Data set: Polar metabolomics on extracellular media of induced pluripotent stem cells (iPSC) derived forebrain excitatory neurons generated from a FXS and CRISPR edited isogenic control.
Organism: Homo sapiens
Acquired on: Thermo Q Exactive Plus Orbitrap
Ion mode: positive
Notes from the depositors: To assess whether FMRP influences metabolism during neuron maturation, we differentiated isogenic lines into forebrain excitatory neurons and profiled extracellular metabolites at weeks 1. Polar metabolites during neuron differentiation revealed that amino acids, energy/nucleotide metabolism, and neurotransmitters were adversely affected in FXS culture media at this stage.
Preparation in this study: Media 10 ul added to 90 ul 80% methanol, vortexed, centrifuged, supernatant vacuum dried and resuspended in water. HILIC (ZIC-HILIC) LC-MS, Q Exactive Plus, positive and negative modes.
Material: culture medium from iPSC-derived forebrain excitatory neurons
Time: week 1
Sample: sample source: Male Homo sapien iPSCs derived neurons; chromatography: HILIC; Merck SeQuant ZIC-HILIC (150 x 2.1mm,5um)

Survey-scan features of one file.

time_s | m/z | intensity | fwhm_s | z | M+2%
526 | 157.028 | 4.2e4 | 55 | - | -
526 | 104.037 | 3.8e4 | 12 | - | -
526 | 119.049 | 3.7e4 | 14 | - | -
526 | 198.124 | 3.4e4 | 7 | - | -
527 | 317.039 | 2.2e5 | 16 | - | -
527 | 170.081 | 1.6e5 | 32 | - | -
527 | 184.061 | 9.5e4 | 17 | - | -
527 | 156.096 | 8.8e4 | 35 | - | -
527 | 199.987 | 8.0e4 | 26 | - | -
527 | 232.041 | 7.7e4 | 33 | - | -
527 | 218.092 | 6.2e4 | 26 | - | -
527 | 233.125 | 5.5e4 | 14 | - | -
527 | 184.027 | 5.0e4 | 9 | - | -
527 | 166.134 | 4.7e4 | 26 | - | -
527 | 236.082 | 4.6e4 | 14 | - | -
527 | 221.165 | 4.6e4 | 13 | - | -
527 | 192.102 | 4.1e4 | 32 | - | -
527 | 175.098 | 4.1e4 | 14 | - | -
527 | 288.015 | 3.9e4 | 30 | - | -
527 | 341.016 | 3.9e4 | 14 | - | -
527 | 509.093 | 3.7e4 | 6 | - | -
529 | 156.070 | 5.0e5 | 19 | - | -
529 | 102.055 | 3.8e5 | 23 | - | -
529 | 249.039 | 1.8e5 | 13 | - | -
529 | 110.068 | 1.5e5 | 13 | - | -
529 | 338.104 | 1.2e5 | 12 | 1 | -
529 | 260.055 | 1.1e5 | 13 | - | -
529 | 382.068 | 1.1e5 | 16 | - | -
529 | 319.035 | 8.6e4 | 16 | - | -
529 | 156.087 | 8.3e4 | 20 | - | -
529 | 146.165 | 8.2e4 | 79 | - | -
529 | 398.046 | 7.9e4 | 14 | - | -
529 | 230.045 | 7.0e4 | 17 | - | -
529 | 185.023 | 5.8e4 | 22 | - | -
529 | 516.073 | 5.3e4 | 14 | - | -
529 | 288.994 | 5.2e4 | 13 | - | -
529 | 199.108 | 4.7e4 | 22 | - | -
529 | 121.084 | 4.6e4 | 36 | - | -
529 | 167.093 | 4.1e4 | 71 | - | -
529 | 267.050 | 3.5e4 | 10 | - | -
530 | 445.165 | 5.1e5 | 19 | 1 | -
530 | 139.018 | 5.0e5 | 69 | - | -
530 | 153.077 | 4.5e5 | 12 | - | -
530 | 156.082 | 4.4e5 | 25 | - | -
530 | 148.061 | 4.2e5 | 13 | - | -
530 | 367.165 | 3.0e5 | 17 | 1 | -
530 | 233.062 | 2.9e5 | 14 | 1 | 22
530 | 271.021 | 2.5e5 | 17 | - | -
530 | 255.044 | 2.3e5 | 17 | - | -
530 | 76.040 | 2.0e5 | 14 | - | -
530 | 290.066 | 1.5e5 | 14 | - | -
530 | 135.067 | 1.5e5 | 13 | - | -
530 | 361.101 | 1.4e5 | 13 | - | -
530 | 110.076 | 1.2e5 | 19 | - | -
530 | 339.021 | 1.0e5 | 19 | - | -
530 | 203.052 | 9.8e4 | 14 | - | -
530 | 156.015 | 8.5e4 | 16 | - | -
530 | 219.029 | 8.0e4 | 14 | - | -
530 | 175.119 | 7.7e4 | 25 | - | -
530 | 244.078 | 6.8e4 | 14 | - | -
530 | 94.049 | 6.6e4 | 10 | - | -
530 | 267.012 | 6.1e4 | 7 | - | -
530 | 260.074 | 4.6e4 | 20 | - | -
530 | 503.076 | 4.3e4 | 9 | - | -
530 | 107.048 | 4.0e4 | 9 | - | -
530 | 134.118 | 3.7e4 | 33 | - | -
530 | 110.035 | 3.4e4 | 9 | - | -
532 | 110.075 | 1.4e5 | 25 | - | -
532 | 180.062 | 9.6e4 | 25 | - | -
532 | 214.067 | 8.0e4 | 14 | - | -
532 | 404.063 | 5.2e4 | 10 | - | -
532 | 214.012 | 5.0e4 | 14 | - | -
532 | 288.192 | 4.7e4 | 33 | - | -
532 | 119.065 | 4.5e4 | 7 | - | -
532 | 140.986 | 4.4e4 | 16 | - | -
533 | 104.107 | 3.8e5 | 10 | - | -
533 | 159.076 | 2.7e5 | 6 | - | -
533 | 152.071 | 1.4e5 | 75 | - | -
533 | 358.113 | 1.2e5 | 13 | - | -
533 | 226.050 | 6.7e4 | 22 | - | -
533 | 461.139 | 6.7e4 | 20 | - | -
533 | 214.071 | 5.5e4 | 16 | - | -
533 | 156.050 | 4.8e4 | 13 | - | -
533 | 196.039 | 4.4e4 | 23 | - | -
533 | 183.078 | 3.4e4 | 16 | - | -
535 | 220.040 | 6.9e4 | 39 | - | -
535 | 180.077 | 6.5e4 | 33 | - | -
535 | 447.161 | 6.0e4 | 12 | - | -
535 | 137.082 | 5.9e4 | 45 | - | -
535 | 187.108 | 4.8e4 | 20 | - | -
535 | 172.170 | 3.8e4 | 32 | - | -
535 | 283.089 | 3.5e4 | 14 | - | -
535 | 156.055 | 3.5e4 | 16 | - | -
535 | 265.112 | 3.1e4 | 13 | - | -
535 | 169.142 | 3.1e4 | 12 | - | -
536 | 81.045 | 2.7e5 | 23 | - | -
536 | 277.038 | 1.3e5 | 19 | - | -
536 | 190.071 | 7.0e4 | 45 | - | -
536 | 173.129 | 5.9e4 | 19 | - | -
536 | 600.136 | 5.3e4 | 17 | - | -
